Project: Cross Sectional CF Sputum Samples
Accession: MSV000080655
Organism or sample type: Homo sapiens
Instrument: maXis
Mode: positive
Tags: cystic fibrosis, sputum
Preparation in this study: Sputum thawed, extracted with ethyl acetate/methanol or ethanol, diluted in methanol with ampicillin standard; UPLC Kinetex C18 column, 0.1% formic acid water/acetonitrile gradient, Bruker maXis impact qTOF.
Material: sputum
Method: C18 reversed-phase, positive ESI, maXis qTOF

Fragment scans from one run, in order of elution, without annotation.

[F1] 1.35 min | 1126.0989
# >30%
205.0752, 188.0482
# 10-30%
922.0033, 366.1212, 206.0763, 203.1265, 624.3143, 433.1897, 206.1189, 260.1335

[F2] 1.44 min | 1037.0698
# >30%
116.0398
# 10-30%
117.0447, 922.0069, 922.9995, 159.0520, 555.2590, 921.7523, 253.0924, 515.1882, 501.2881

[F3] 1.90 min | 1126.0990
# >30%
205.0765, 188.0480
# 10-30%
206.0764, 922.0151, 189.0515
# <10%
190.0575, 923.0175, 565.2055, 118.0350, 206.1007

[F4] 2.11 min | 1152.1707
# >30%
231.1516
# 10-30%
229.1329, 232.1525
# <10%
657.2423, 376.2276, 231.1985, 274.1208, 317.0955, 99.9002, 140.0612

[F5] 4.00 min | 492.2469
# >30%
120.0500, 459.2560, 166.0583
# 10-30%
261.1416, 314.1324, 418.2765, 87.0266, 129.0726, 199.0985, 213.0684

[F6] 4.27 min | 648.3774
# >30%
217.1167, 229.1365, 86.0588
# 10-30%
245.1692, 203.0833, 172.0912, 346.1621, 218.1185, 337.0934, 132.0696

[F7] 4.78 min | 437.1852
# >30%
437.1837
# 10-30%
110.0363, 104.0162, 130.9702, 247.0059, 373.1563, 127.0607, 300.0925
# <10%
171.0477, 244.2484

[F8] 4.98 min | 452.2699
# >30%
311.2436, 312.2492, 121.0712, 280.2439
# 10-30%
259.1569, 123.0871, 93.0357, 122.0744, 219.1905, 311.3057

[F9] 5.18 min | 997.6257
# >30%
520.3343, 184.0498, 521.3374
# <10%
522.3382, 478.2851, 500.2672, 502.2900, 185.0544, 524.2675, 542.3188

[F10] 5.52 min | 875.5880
# >30%
438.2899, 439.2927
# 10-30%
522.3491, 440.2998, 420.2815
# <10%
266.2695, 544.3342, 284.2829, 264.2543, 482.3627

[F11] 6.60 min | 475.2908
# >30%
251.0302, 307.0952, 363.1617
# 10-30%
364.1759, 308.0985
# <10%
419.2261, 252.0320, 109.0819, 174.9937, 238.0557

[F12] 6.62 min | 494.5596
# >30%
494.5594
# 10-30%
363.1605, 307.0952, 251.0279
# <10%
364.1643, 419.2260, 308.0980, 322.3365, 441.2024, 491.3744

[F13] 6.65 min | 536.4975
# >30%
262.2366
# 10-30%
280.2488, 263.2381, 264.2519, 282.2641, 250.2342, 363.1605
# <10%
184.0499, 251.0286, 307.0936

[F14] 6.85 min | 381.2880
# >30%
109.0669, 381.2826, 374.3833, 85.0638, 147.0179, 344.1139, 171.8343, 208.1164, 158.1617, 184.1780

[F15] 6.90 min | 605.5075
# >30%
605.5066, 323.2418
# 10-30%
324.2516, 603.4966, 239.0719
# <10%
603.4081, 158.0356, 175.0863, 118.0610, 321.2279

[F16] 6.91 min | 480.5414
# >30%
480.5426
# <10%
264.2513, 236.2195, 478.3754, 254.2719, 44.9214, 478.5232, 464.5247, 83.0453, 246.2443

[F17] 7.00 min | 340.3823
# >30%
340.3809
# 10-30%
297.1353, 179.0870, 107.0499, 104.9983, 102.0584, 257.0713, 296.1395, 106.1179, 138.0963

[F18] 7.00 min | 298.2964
# >30%
298.2956
# 10-30%
130.0936, 162.0780, 95.0495, 123.0850, 84.0416, 116.0732, 172.1420, 257.1286, 254.0932

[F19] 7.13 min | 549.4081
# >30%
546.4822, 547.4835, 549.4073, 355.2717, 363.1619, 383.3047
# 10-30%
405.2917, 155.1142, 357.2773, 497.2730

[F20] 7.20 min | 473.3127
# >30%
361.1824, 305.1169, 249.0505, 362.1871
# 10-30%
306.1202, 417.2454, 250.0525
# <10%
418.2506, 361.2477, 153.0258

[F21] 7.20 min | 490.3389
# >30%
361.1834, 305.1169, 417.2482
# 10-30%
362.1866, 418.2529, 249.0509
# <10%
473.3085, 306.1211, 474.3168, 361.2423

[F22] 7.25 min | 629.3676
# >30%
629.3698
# <10%
265.2505, 365.1548, 258.0568, 495.2664, 151.0720, 386.2184, 136.0499, 132.9805, 321.2224

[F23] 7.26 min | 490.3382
# >30%
361.1803
# 10-30%
305.1171, 417.2511, 362.1840, 242.2610, 487.3525, 377.1767, 111.0868, 225.9676, 250.0809

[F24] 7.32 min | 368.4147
# >30%
368.4134
# 10-30%
352.3474, 161.1099, 147.0904, 109.0671, 204.0862, 103.0189, 123.0850
# <10%
366.3997, 135.0900

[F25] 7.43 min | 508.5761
# >30%
508.5757
# 10-30%
282.2628
# <10%
376.2060, 254.2693, 476.3748, 178.0935, 299.2883, 506.5826, 271.2621, 95.0493

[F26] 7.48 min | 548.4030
# >30%
376.3846, 377.3880, 394.3929
# 10-30%
548.3965, 262.2371, 395.4015, 250.2351, 378.3909, 530.3872, 204.8936

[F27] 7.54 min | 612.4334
# >30%
553.3561, 554.3574
# 10-30%
104.0725, 612.4371, 555.3649, 146.9512, 553.4122, 86.0607
# <10%
283.2405, 173.0874
